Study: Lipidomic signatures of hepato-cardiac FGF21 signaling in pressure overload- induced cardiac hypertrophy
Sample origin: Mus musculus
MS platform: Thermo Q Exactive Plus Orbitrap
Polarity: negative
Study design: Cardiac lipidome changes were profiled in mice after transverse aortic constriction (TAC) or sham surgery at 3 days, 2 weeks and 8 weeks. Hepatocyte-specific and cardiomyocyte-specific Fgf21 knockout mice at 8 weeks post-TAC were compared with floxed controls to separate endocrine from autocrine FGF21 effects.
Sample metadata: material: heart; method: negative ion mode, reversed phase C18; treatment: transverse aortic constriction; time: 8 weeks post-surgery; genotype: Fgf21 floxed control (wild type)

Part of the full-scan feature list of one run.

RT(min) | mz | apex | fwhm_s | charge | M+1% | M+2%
7.73 | 864.6121 | 8.6e4 | 8 | - | - | -
7.73 | 605.0435 | 8.4e4 | 8 | - | - | -
7.73 | 583.0391 | 6.9e4 | 12 | - | - | -
7.73 | 238.9319 | 6.9e4 | 57 | - | - | -
7.73 | 551.0331 | 6.3e4 | 26 | - | - | -
7.73 | 647.0525 | 6.2e4 | 14 | - | - | -
7.73 | 230.9881 | 6.2e4 | 6 | - | - | -
7.73 | 525.0188 | 5.9e4 | 14 | - | - | -
7.74 | 220.8768 | 2.1e5 | 64 | - | - | -
7.74 | 157.8840 | 1.9e5 | 67 | - | - | -
7.74 | 224.8796 | 1.6e5 | 29 | - | - | -
7.74 | 946.5799 | 1.3e5 | 17 | - | - | -
7.74 | 289.0114 | 7.0e4 | 70 | - | - | -
7.74 | 569.0236 | 6.2e4 | 7 | - | - | -
7.74 | 180.8893 | 5.9e4 | 30 | - | - | -
7.74 | 445.0319 | 5.7e4 | 6 | - | - | -
7.75 | 155.8857 | 3.6e5 | 51 | - | - | -
7.75 | 158.8848 | 3.2e5 | 61 | - | - | -
7.75 | 887.5652 | 1.5e5 | 8 | - | - | -
7.75 | 175.8876 | 1.1e5 | 11 | - | - | -
7.75 | 894.3933 | 6.8e4 | 8 | - | - | -
7.75 | 248.9989 | 6.6e4 | 14 | - | - | -
7.75 | 177.8877 | 6.5e4 | 22 | - | - | -
7.77 | 222.8775 | 3.7e5 | 38 | - | - | -
7.77 | 203.9401 | 2.6e5 | 53 | - | - | -
7.77 | 200.9391 | 2.5e5 | 50 | - | - | -
7.77 | 993.5732 | 2.3e5 | 13 | 1 | 28 | -
7.77 | 818.5457 | 2.0e5 | 6 | - | - | -
7.77 | 871.4445 | 1.6e5 | 11 | - | - | -
7.77 | 856.5988 | 1.5e5 | 10 | - | - | -
7.77 | 419.0327 | 9.8e4 | 50 | - | - | -
7.77 | 164.9956 | 6.3e4 | 23 | - | - | -
7.77 | 231.0045 | 6.2e4 | 52 | - | - | -
7.79 | 164.8942 | 3.7e5 | 45 | - | - | -
7.79 | 823.4409 | 3.6e5 | 7 | 1 | 30 | -
7.79 | 186.8869 | 3.0e5 | 59 | - | - | -
7.79 | 192.8894 | 2.7e5 | 56 | - | - | -
7.79 | 1028.5235 | 2.1e5 | 14 | 1 | 43 | -
7.79 | 838.4323 | 1.9e5 | 9 | 1 | 39 | -
7.79 | 870.4457 | 1.6e5 | 7 | - | - | -
7.79 | 221.8781 | 1.4e5 | 29 | - | - | -
7.79 | 899.3946 | 1.1e5 | 8 | - | - | -
7.79 | 897.3925 | 9.8e4 | 8 | - | - | -
7.79 | 497.0244 | 8.8e4 | 44 | - | - | -
7.79 | 519.0267 | 8.1e4 | 54 | - | - | -
7.79 | 204.9885 | 7.9e4 | 68 | - | - | -
7.79 | 180.9722 | 7.2e4 | 17 | - | - | -
7.79 | 321.0177 | 7.1e4 | 16 | - | - | -
7.80 | 158.8918 | 4.0e5 | 63 | - | - | -
7.80 | 159.8836 | 3.5e5 | 60 | - | - | -
7.80 | 900.3933 | 1.8e5 | 8 | - | - | -
7.80 | 214.9928 | 9.0e4 | 10 | - | - | -
7.80 | 523.0398 | 7.1e4 | 8 | - | - | -
7.80 | 327.2330 | 7.0e4 | 10 | - | - | -
7.80 | 255.0258 | 6.7e4 | 23 | - | - | -
7.80 | 207.0043 | 6.2e4 | 52 | - | - | -
7.80 | 257.0048 | 6.0e4 | 24 | - | - | -
7.81 | 869.5683 | 2.7e5 | 9 | 1 | 76 | 44
7.81 | 715.5754 | 9.6e4 | 8 | - | - | -
7.81 | 657.0561 | 7.6e4 | 34 | - | - | -
7.81 | 429.0368 | 7.3e4 | 14 | - | - | -
7.81 | 284.9967 | 6.6e4 | 17 | - | - | -
7.81 | 515.0148 | 6.4e4 | 27 | - | - | -
7.81 | 523.0222 | 5.8e4 | 12 | - | - | -
7.83 | 198.9408 | 4.0e5 | 49 | - | - | -
7.83 | 895.5819 | 3.8e5 | 14 | 1 | 47 | -
7.83 | 1027.5224 | 3.1e5 | 16 | - | - | -
7.83 | 862.5615 | 1.6e5 | 10 | - | - | -
7.83 | 200.9970 | 1.3e5 | 14 | - | - | -
7.83 | 170.9862 | 1.2e5 | 43 | - | - | -
7.83 | 898.3950 | 1.2e5 | 9 | - | - | -
7.83 | 243.0772 | 1.1e5 | 72 | - | - | -
7.83 | 487.0200 | 1.0e5 | 6 | - | - | -
7.83 | 511.0397 | 1.0e5 | 5 | - | - | -
7.83 | 295.0010 | 6.7e4 | 27 | - | - | -
7.83 | 693.0373 | 6.2e4 | 7 | - | - | -
7.83 | 264.9906 | 6.0e4 | 57 | - | - | -
7.84 | 992.5692 | 3.6e5 | 12 | - | - | -
7.84 | 189.8879 | 2.9e5 | 47 | - | - | -
7.84 | 163.8864 | 2.1e5 | 63 | - | - | -
7.84 | 236.9953 | 8.6e4 | 15 | - | - | -
7.84 | 305.0229 | 8.4e4 | 37 | - | - | -
7.84 | 319.0023 | 8.3e4 | 5 | - | - | -
7.84 | 615.0457 | 7.8e4 | 37 | - | - | -
7.84 | 333.0183 | 7.3e4 | 69 | - | - | -
7.84 | 217.0086 | 7.0e4 | 14 | - | - | -
7.84 | 239.0142 | 6.7e4 | 18 | - | - | -
7.86 | 201.9399 | 3.9e5 | 54 | - | - | -
7.86 | 1026.5231 | 1.8e5 | 14 | - | - | -
7.86 | 655.0405 | 7.7e4 | 26 | - | - | -
7.86 | 174.0759 | 7.7e4 | 6 | - | - | -
7.86 | 501.0363 | 6.7e4 | 59 | - | - | -
7.86 | 872.4465 | 6.5e4 | 6 | - | - | -
7.87 | 926.4104 | 1.4e5 | 7 | - | - | -
7.87 | 233.9302 | 1.2e5 | 29 | - | - | -
7.87 | 947.5819 | 9.2e4 | 6 | - | - | -
7.87 | 920.4106 | 8.4e4 | 5 | 1 | 77 | 63
7.87 | 928.4119 | 7.4e4 | 5 | - | - | -
7.87 | 232.9294 | 7.2e4 | 41 | - | - | -
7.87 | 235.9304 | 6.9e4 | 35 | - | - | -
7.87 | 515.0515 | 6.5e4 | 24 | - | - | -
7.87 | 609.0380 | 6.0e4 | 19 | - | - | -
7.88 | 864.4502 | 1.7e5 | 6 | 1 | 66 | -
7.88 | 924.4105 | 1.2e5 | 8 | - | - | -
7.88 | 923.4106 | 8.9e4 | 9 | - | - | -
7.88 | 994.5744 | 7.1e4 | 8 | - | - | -
7.88 | 363.0092 | 6.8e4 | 33 | - | - | -
7.88 | 281.0053 | 6.6e4 | 62 | - | - | -
7.88 | 178.8575 | 6.3e4 | 14 | - | - | -
7.88 | 627.0290 | 5.9e4 | 6 | - | - | -
7.89 | 897.4580 | 2.1e5 | 12 | - | - | -
7.89 | 896.4597 | 1.2e5 | 7 | - | - | -
7.89 | 279.1714 | 1.0e5 | 24 | - | - | -
7.89 | 245.0039 | 9.7e4 | 27 | - | - | -
7.89 | 212.9971 | 9.2e4 | 21 | - | - | -
7.89 | 283.0010 | 8.0e4 | 39 | - | - | -
7.89 | 469.0291 | 6.9e4 | 5 | - | - | -
7.89 | 160.9726 | 5.9e4 | 31 | - | - | -
7.91 | 381.0197 | 7.9e4 | 20 | - | - | -
7.91 | 927.4115 | 7.2e4 | 5 | - | - | -
7.91 | 423.0081 | 6.8e4 | 27 | - | - | -
7.92 | 728.5243 | 1.3e5 | 9 | - | - | -
7.92 | 219.0043 | 6.6e4 | 70 | - | - | -
7.92 | 258.0075 | 5.9e4 | 25 | - | - | -
7.93 | 1482.0900 | 9.7e4 | 8 | 1 | 106 | 57
7.93 | 837.5850 | 8.6e4 | 12 | - | - | -
7.93 | 819.5565 | 7.6e4 | 8 | - | - | -
7.93 | 337.0296 | 7.6e4 | 53 | - | - | -
7.93 | 621.0377 | 7.4e4 | 29 | - | - | -
7.93 | 541.0308 | 7.2e4 | 14 | - | - | -
7.93 | 154.9912 | 6.6e4 | 33 | - | - | -
7.93 | 166.0861 | 6.5e4 | 33 | - | - | -
7.93 | 331.0024 | 5.9e4 | 7 | - | - | -
7.94 | 833.7588 | 4.0e5 | 8 | - | - | -
7.94 | 206.9416 | 2.4e5 | 53 | - | - | -
7.94 | 898.4609 | 1.5e5 | 8 | - | - | -
7.94 | 483.0084 | 7.6e4 | 36 | - | - | -
7.94 | 505.0117 | 6.2e4 | 18 | - | - | -
7.94 | 517.0308 | 5.8e4 | 7 | - | - | -
7.96 | 795.5512 | 1.6e5 | 21 | - | - | -
7.96 | 927.4907 | 1.6e5 | 9 | 1 | 56 | -
7.96 | 589.0314 | 5.8e4 | 8 | - | - | -
7.97 | 836.5813 | 1.5e5 | 12 | - | - | -
7.97 | 892.5384 | 1.4e5 | 10 | 1 | 56 | -
7.97 | 768.5320 | 7.9e4 | 11 | 1 | 55 | -
7.97 | 255.2328 | 7.8e4 | 27 | - | - | -
7.97 | 465.0177 | 7.4e4 | 13 | - | - | -
7.97 | 479.0335 | 6.7e4 | 33 | - | - | -
7.97 | 623.0341 | 5.9e4 | 15 | - | - | -
7.98 | 718.5406 | 2.8e5 | 11 | 1 | 43 | -
7.98 | 415.0214 | 8.1e4 | 58 | - | - | -
7.98 | 453.0178 | 6.0e4 | 6 | - | - | -
7.98 | 300.9917 | 5.8e4 | 14 | - | - | -
7.99 | 180.9885 | 8.5e4 | 43 | - | - | -
7.99 | 844.5959 | 8.2e4 | 26 | - | - | -
7.99 | 846.5477 | 7.6e4 | 8 | - | - | -
7.99 | 529.0305 | 7.2e4 | 71 | - | - | -
7.99 | 226.9940 | 7.1e4 | 35 | - | - | -
7.99 | 298.9960 | 5.9e4 | 11 | - | - | -
7.99 | 685.0503 | 5.8e4 | 8 | - | - | -
8.00 | 926.4921 | 1.1e5 | 8 | - | - | -
8.01 | 814.5975 | 2.4e5 | 11 | 1 | 68 | -
8.01 | 832.7522 | 1.2e5 | 8 | - | - | -
8.01 | 387.0270 | 9.4e4 | 41 | - | - | -
8.01 | 230.9311 | 9.4e4 | 54 | - | - | -
8.01 | 197.0021 | 8.3e4 | 14 | - | - | -
8.01 | 840.6223 | 6.5e4 | 29 | - | - | -
8.01 | 200.8580 | 5.9e4 | 8 | - | - | -
8.02 | 859.5881 | 3.1e5 | 16 | 1 | 62 | -
8.02 | 186.9977 | 9.5e4 | 59 | - | - | -
8.02 | 273.0167 | 8.9e4 | 72 | - | - | -
8.02 | 156.0653 | 6.7e4 | 29 | - | - | -
8.03 | 763.6040 | 9.3e4 | 30 | - | - | -
8.03 | 850.5970 | 7.3e4 | 11 | - | - | -
8.03 | 864.5695 | 6.5e4 | 19 | - | - | -
8.03 | 421.0120 | 6.0e4 | 6 | - | - | -
8.05 | 219.1132 | 9.6e4 | 33 | - | - | -
8.05 | 742.6325 | 9.5e4 | 21 | - | - | -
8.05 | 234.9995 | 7.6e4 | 28 | - | - | -
8.05 | 431.0326 | 6.3e4 | 13 | - | - | -
8.05 | 559.0210 | 5.8e4 | 8 | - | - | -
8.06 | 675.0469 | 6.7e4 | 7 | - | - | -
8.06 | 353.0244 | 6.6e4 | 34 | - | - | -
8.06 | 939.4700 | 6.4e4 | 10 | - | - | -
8.06 | 176.9969 | 6.1e4 | 25 | - | - | -
8.07 | 839.6189 | 1.1e5 | 19 | - | - | -
8.07 | 323.0136 | 9.4e4 | 25 | - | - | -
8.07 | 397.0309 | 7.8e4 | 36 | - | - | -
8.07 | 230.9874 | 7.1e4 | 15 | - | - | -
8.08 | 792.5464 | 4.0e5 | 9 | - | - | -
8.08 | 164.8942 | 3.2e5 | 9 | - | - | -
8.08 | 383.0154 | 1.1e5 | 35 | - | - | -
8.08 | 212.9971 | 6.7e4 | 9 | - | - | -
8.08 | 890.4653 | 6.6e4 | 10 | - | - | -
8.08 | 633.0368 | 6.0e4 | 25 | - | - | -
8.08 | 923.4742 | 5.7e4 | 8 | - | - | -
8.08 | 423.0084 | 5.7e4 | 19 | - | - | -
8.08 | 507.0279 | 5.7e4 | 41 | - | - | -
8.10 | 341.8577 | 6.5e4 | 15 | - | - | -
8.11 | 342.8553 | 7.3e4 | 22 | - | - | -
8.11 | 269.0021 | 6.0e4 | 26 | - | - | -
8.11 | 527.0344 | 6.0e4 | 16 | - | - | -
8.12 | 172.8885 | 8.0e4 | 40 | - | - | -
8.12 | 874.4701 | 6.9e4 | 6 | - | - | -
8.12 | 154.9729 | 6.3e4 | 20 | - | - | -
8.14 | 180.8893 | 6.4e4 | 29 | - | - | -
8.16 | 216.8788 | 2.0e5 | 66 | - | - | -
8.16 | 218.8772 | 1.4e5 | 24 | - | - | -
8.16 | 863.5654 | 1.2e5 | 23 | - | - | -
8.16 | 371.0151 | 8.9e4 | 106 | - | - | -
8.16 | 866.5922 | 5.8e4 | 12 | - | - | -
8.16 | 499.0203 | 5.8e4 | 9 | - | - | -
8.16 | 421.0120 | 5.7e4 | 7 | - | - | -
8.17 | 953.5062 | 3.0e5 | 16 | 1 | 62 | -
8.17 | 918.5542 | 2.8e5 | 15 | 1 | 59 | -
8.17 | 189.8879 | 2.6e5 | 19 | - | - | -
8.17 | 850.5609 | 1.8e5 | 20 | 1 | 59 | -
8.17 | 1458.0911 | 1.6e5 | 10 | 1 | 103 | 57
8.17 | 847.4422 | 1.6e5 | 5 | 1 | 33 | -
8.17 | 451.0393 | 6.8e4 | 22 | - | - | -
8.17 | 163.8883 | 6.2e4 | 55 | - | - | -
8.19 | 164.8942 | 3.7e5 | 14 | - | - | -
8.19 | 838.5607 | 2.1e5 | 18 | 1 | 59 | -
8.19 | 234.9290 | 1.3e5 | 11 | - | - | -
8.19 | 176.8864 | 1.2e5 | 17 | - | - | -
8.19 | 241.0100 | 9.6e4 | 14 | - | - | -
8.19 | 846.4442 | 8.4e4 | 5 | - | - | -
8.19 | 796.5497 | 7.3e4 | 24 | - | - | -
8.19 | 873.5674 | 6.4e4 | 14 | - | - | -
8.20 | 821.5664 | 3.3e5 | 16 | - | - | -
8.20 | 798.4397 | 1.8e5 | 8 | 1 | 61 | -
8.20 | 701.5227 | 9.3e4 | 10 | - | - | -
8.20 | 846.5650 | 7.1e4 | 6 | - | - | -
8.20 | 235.1448 | 6.2e4 | 29 | - | - | -
8.20 | 814.4332 | 6.1e4 | 8 | - | - | -
8.20 | 235.9304 | 6.0e4 | 12 | - | - | -
8.20 | 192.9278 | 5.9e4 | 13 | - | - | -
8.22 | 842.5925 | 9.7e4 | 10 | - | - | -
8.22 | 340.8596 | 6.3e4 | 20 | - | - | -
8.23 | 872.5642 | 1.8e5 | 15 | - | - | -
8.23 | 164.8878 | 1.3e5 | 28 | - | - | -
8.23 | 162.8871 | 1.0e5 | 5 | - | - | -
8.23 | 365.0246 | 8.1e4 | 23 | - | - | -
8.23 | 289.0115 | 7.4e4 | 24 | - | - | -
8.23 | 659.0354 | 6.9e4 | 21 | - | - | -
8.23 | 389.0060 | 6.1e4 | 24 | - | - | -
8.24 | 952.5073 | 1.9e5 | 16 | - | - | -
8.24 | 178.8872 | 1.4e5 | 31 | - | - | -
8.24 | 281.2487 | 1.1e5 | 10 | - | - | -
8.24 | 955.5076 | 1.0e5 | 7 | - | - | -
8.24 | 161.8882 | 9.2e4 | 52 | - | - | -
8.24 | 920.5607 | 7.0e4 | 10 | - | - | -
8.24 | 308.9978 | 6.1e4 | 49 | - | - | -
8.26 | 822.5693 | 1.4e5 | 16 | - | - | -
8.26 | 351.0090 | 8.2e4 | 11 | - | - | -
8.26 | 212.9970 | 8.1e4 | 4 | - | - | -
8.26 | 235.1083 | 7.7e4 | 33 | - | - | -
8.26 | 177.8878 | 6.7e4 | 24 | - | - | -
8.26 | 180.9906 | 6.4e4 | 24 | - | - | -
8.26 | 581.0245 | 5.7e4 | 9 | - | - | -
8.27 | 355.0202 | 1.1e5 | 14 | - | - | -
8.27 | 547.0213 | 8.9e4 | 26 | - | - | -
8.27 | 745.5394 | 8.2e4 | 7 | - | - | -
8.27 | 746.5616 | 8.0e4 | 10 | - | - | -
8.27 | 159.0551 | 6.6e4 | 27 | - | - | -
8.27 | 435.0273 | 5.7e4 | 12 | - | - | -
8.28 | 862.5602 | 1.0e5 | 15 | - | - | -
8.28 | 405.0176 | 9.5e4 | 7 | - | - | -
8.28 | 909.4583 | 8.9e4 | 6 | - | - | -
8.28 | 259.0008 | 8.5e4 | 62 | - | - | -
8.28 | 437.0232 | 8.4e4 | 37 | - | - | -
8.28 | 368.9994 | 6.9e4 | 20 | - | - | -
8.28 | 391.0027 | 6.1e4 | 13 | - | - | -
8.29 | 827.6283 | 1.3e5 | 8 | - | - | -
8.29 | 212.9970 | 8.4e4 | 3 | - | - | -
8.29 | 209.0034 | 8.2e4 | 14 | - | - | -
8.29 | 583.0393 | 7.6e4 | 35 | - | - | -
8.29 | 267.0062 | 7.3e4 | 18 | - | - | -
8.29 | 625.0497 | 6.9e4 | 33 | - | - | -
8.29 | 245.0040 | 6.8e4 | 14 | - | - | -
8.29 | 455.0142 | 6.5e4 | 30 | - | - | -
8.29 | 164.9956 | 5.9e4 | 11 | - | - | -
8.29 | 321.0177 | 5.8e4 | 22 | - | - | -
8.30 | 171.0187 | 7.2e4 | 12 | - | - | -
8.30 | 152.9956 | 7.2e4 | 70 | - | - | -
8.30 | 629.0246 | 6.7e4 | 23 | - | - | -
8.30 | 597.0550 | 6.4e4 | 9 | - | - | -
8.30 | 629.0615 | 6.4e4 | 10 | - | - | -
8.30 | 673.0315 | 5.7e4 | 6 | - | - | -
8.31 | 762.6007 | 2.2e5 | 9 | - | - | -
8.31 | 188.9970 | 9.6e4 | 6 | - | - | -
8.31 | 257.0050 | 6.3e4 | 25 | - | - | -
8.31 | 549.0371 | 6.1e4 | 24 | - | - | -
8.31 | 572.4818 | 5.9e4 | 5 | - | - | -
8.33 | 599.5008 | 3.5e5 | 6 | 1 | 36 | -
8.33 | 178.8573 | 1.8e5 | 4 | - | - | -
8.33 | 696.4880 | 9.7e4 | 6 | 1 | 52 | -
8.33 | 162.9975 | 7.4e4 | 58 | - | - | -
8.33 | 264.9906 | 6.7e4 | 12 | - | - | -
8.33 | 331.0226 | 6.6e4 | 4 | - | - | -
8.33 | 838.5961 | 5.8e4 | 12 | - | - | -
8.34 | 860.4547 | 1.9e5 | 8 | 1 | 48 | -
8.34 | 176.8578 | 1.1e5 | 6 | - | - | -
8.34 | 210.8473 | 1.1e5 | 6 | - | - | -
8.34 | 180.8547 | 1.1e5 | 7 | - | - | -
8.34 | 431.0161 | 8.1e4 | 24 | - | - | -
8.34 | 334.9975 | 7.9e4 | 15 | - | - | -
8.34 | 641.0445 | 7.7e4 | 8 | - | - | -
8.34 | 533.0419 | 7.5e4 | 9 | - | - | -
8.34 | 208.8481 | 6.9e4 | 5 | - | - | -
8.34 | 356.9991 | 6.1e4 | 34 | - | - | -
8.34 | 214.8456 | 5.7e4 | 5 | - | - | -
8.36 | 212.8484 | 1.7e5 | 17 | - | - | -
8.36 | 808.5502 | 1.4e5 | 16 | 1 | 73 | -
8.36 | 214.8507 | 1.0e5 | 6 | - | - | -
8.36 | 317.0066 | 9.7e4 | 12 | - | - | -
8.36 | 179.8558 | 9.0e4 | 9 | - | - | -
8.36 | 593.0435 | 7.9e4 | 10 | - | - | -
8.36 | 222.9993 | 7.4e4 | 56 | - | - | -
8.36 | 481.0130 | 6.3e4 | 7 | - | - | -
8.36 | 937.4123 | 6.1e4 | 3 | - | - | -
8.36 | 194.9876 | 6.1e4 | 10 | - | - | -
8.36 | 150.8882 | 5.9e4 | 27 | - | - | -
8.37 | 871.5831 | 1.3e5 | 10 | - | - | -
8.37 | 685.0509 | 7.5e4 | 5 | - | - | -
8.37 | 509.0439 | 7.4e4 | 11 | - | - | -
8.37 | 559.0411 | 6.7e4 | 13 | - | - | -
8.37 | 216.9921 | 6.1e4 | 9 | - | - | -
8.38 | 1003.5219 | 1.1e5 | 8 | - | - | -
8.38 | 968.5695 | 1.1e5 | 6 | - | - | -
8.38 | 399.0098 | 8.9e4 | 13 | - | - | -
8.38 | 230.9881 | 7.7e4 | 13 | - | - | -
8.38 | 617.0258 | 6.6e4 | 8 | - | - | -
8.39 | 941.4722 | 8.3e4 | 8 | - | - | -
8.39 | 601.0304 | 7.3e4 | 23 | - | - | -
8.39 | 244.8227 | 7.0e4 | 6 | - | - | -
8.39 | 627.0284 | 6.8e4 | 12 | - | - | -
8.39 | 243.8238 | 6.8e4 | 7 | - | - | -
8.41 | 824.4538 | 1.5e5 | 9 | - | - | -
8.41 | 767.5433 | 1.3e5 | 12 | - | - | -
8.41 | 776.5611 | 1.1e5 | 6 | - | - | -
8.41 | 551.0331 | 8.9e4 | 5 | - | - | -
8.41 | 235.0030 | 8.8e4 | 6 | - | - | -
8.41 | 240.8248 | 8.7e4 | 6 | - | - | -
8.41 | 527.0346 | 7.8e4 | 13 | - | - | -
8.42 | 794.5705 | 3.2e5 | 9 | 1 | 65 | -
8.42 | 913.5819 | 1.4e5 | 6 | - | - | -
8.42 | 339.0082 | 1.1e5 | 27 | - | - | -
8.42 | 250.9947 | 1.1e5 | 23 | - | - | -
8.42 | 211.8490 | 1.0e5 | 8 | - | - | -
8.42 | 381.0198 | 8.8e4 | 8 | - | - | -
8.42 | 202.9928 | 7.3e4 | 37 | - | - | -
8.42 | 603.0475 | 6.4e4 | 10 | - | - | -
8.43 | 299.0159 | 7.2e4 | 7 | - | - | -
8.44 | 766.5400 | 3.1e5 | 12 | - | - | -
8.44 | 844.5635 | 1.5e5 | 10 | - | - | -
8.44 | 908.4655 | 1.1e5 | 6 | - | - | -
8.45 | 340.2033 | 1.2e5 | 6 | - | - | -
8.46 | 413.0260 | 9.5e4 | 12 | - | - | -
8.46 | 231.9309 | 5.7e4 | 8 | - | - | -
8.47 | 609.0384 | 9.0e4 | 5 | - | - | -
8.48 | 325.1803 | 1.0e5 | 17 | - | - | -
8.49 | 789.8116 | 2.1e5 | 7 | 1 | 53 | -
8.49 | 327.2329 | 1.6e5 | 10 | - | - | -
8.49 | 363.0291 | 1.0e5 | 10 | - | - | -
8.49 | 197.7627 | 7.4e4 | 7 | - | - | -
8.51 | 938.4706 | 2.5e5 | 22 | - | - | -
8.51 | 283.2641 | 1.5e5 | 12 | - | - | -
8.51 | 791.2625 | 1.0e5 | 10 | - | - | -
8.53 | 907.4617 | 4.0e5 | 12 | - | - | -
8.53 | 463.0220 | 1.1e5 | 12 | - | - | -
8.53 | 772.5308 | 1.1e5 | 6 | - | - | -
8.54 | 846.5501 | 2.0e5 | 4 | - | - | -
8.54 | 207.8776 | 6.6e4 | 10 | - | - | -
8.55 | 858.5277 | 2.8e5 | 9 | 1 | 40 | -
8.55 | 801.6130 | 1.9e5 | 11 | - | - | -
8.55 | 339.0089 | 1.2e5 | 5 | - | - | -
8.55 | 445.0316 | 9.3e4 | 10 | - | - | -
8.56 | 940.4706 | 2.7e5 | 25 | - | - | -
8.58 | 178.8576 | 2.6e5 | 7 | - | - | -
8.58 | 209.8489 | 1.5e5 | 10 | - | - | -
8.59 | 177.8587 | 2.5e5 | 13 | - | - | -
8.59 | 174.8597 | 2.3e5 | 8 | - | - | -
8.59 | 179.8590 | 1.6e5 | 7 | - | - | -
8.59 | 210.8476 | 1.6e5 | 17 | - | - | -
8.59 | 182.8553 | 1.5e5 | 10 | - | - | -
8.59 | 176.8581 | 1.4e5 | 10 | - | - | -
8.59 | 201.8580 | 1.0e5 | 11 | - | - | -
8.59 | 399.0098 | 7.1e4 | 10 | - | - | -
8.60 | 180.8583 | 3.6e5 | 23 | - | - | -
8.60 | 200.8579 | 3.2e5 | 14 | - | - | -
8.60 | 883.6177 | 2.2e5 | 12 | - | - | -
8.60 | 182.8605 | 1.8e5 | 7 | - | - | -
8.60 | 179.8558 | 1.2e5 | 5 | - | - | -
8.60 | 916.4812 | 1.2e5 | 6 | - | - | -
8.60 | 206.8498 | 1.1e5 | 22 | - | - | -
8.60 | 243.8238 | 9.8e4 | 10 | - | - | -
8.60 | 214.8506 | 9.4e4 | 8 | - | - | -
8.60 | 180.8547 | 9.0e4 | 7 | - | - | -
8.60 | 208.8483 | 8.7e4 | 4 | - | - | -
